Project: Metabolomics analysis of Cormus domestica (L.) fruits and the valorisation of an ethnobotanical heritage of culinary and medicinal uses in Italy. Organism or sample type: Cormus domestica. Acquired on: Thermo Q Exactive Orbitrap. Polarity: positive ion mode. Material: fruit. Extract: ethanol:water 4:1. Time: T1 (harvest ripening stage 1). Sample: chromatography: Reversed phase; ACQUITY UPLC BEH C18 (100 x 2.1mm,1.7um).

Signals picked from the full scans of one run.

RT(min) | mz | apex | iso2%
8.69 | 251.198 | 2.0e6 | -
8.70 | 348.326 | 4.4e6 | -
8.70 | 141.958 | 3.0e6 | -
8.70 | 162.991 | 1.3e6 | -
8.72 | 151.005 | 4.2e6 | -
8.72 | 172.169 | 3.0e6 | -
8.72 | 194.151 | 1.3e6 | -
8.74 | 273.109 | 1.2e6 | -
8.74 | 290.284 | 1.7e6 | -
8.74 | 317.208 | 1.3e6 | -
8.75 | 119.085 | 1.7e6 | -
8.76 | 628.457 | 1.1e6 | -
8.76 | 454.170 | 4.7e6 | -
8.76 | 338.261 | 2.0e6 | 34
8.77 | 135.080 | 4.1e6 | -
8.77 | 252.101 | 9.9e5 | -
8.77 | 499.163 | 3.0e6 | -
8.77 | 488.300 | 2.6e6 | -
8.77 | 434.184 | 1.0e6 | -
8.78 | 474.285 | 9.8e6 | 5
8.78 | 460.269 | 9.7e6 | 5
8.78 | 476.264 | 7.2e6 | 6
8.78 | 119.085 | 5.7e6 | -
8.78 | 446.253 | 5.7e6 | -
8.78 | 462.248 | 4.6e6 | -
8.78 | 444.238 | 4.2e6 | -
8.78 | 243.096 | 3.2e6 | -
8.78 | 846.441 | 3.1e6 | 17
8.78 | 281.138 | 3.0e6 | -
8.78 | 867.371 | 2.8e6 | 26
8.78 | 523.130 | 1.8e6 | 57
8.78 | 107.085 | 1.1e6 | -
8.78 | 346.310 | 8.4e6 | 3
8.78 | 505.180 | 1.4e6 | -
8.78 | 515.136 | 1.3e6 | 31
8.79 | 173.985 | 4.6e6 | -
8.81 | 132.958 | 4.7e6 | -
8.81 | 614.441 | 1.3e6 | -
8.82 | 251.125 | 1.0e6 | -
8.83 | 162.991 | 1.3e6 | -
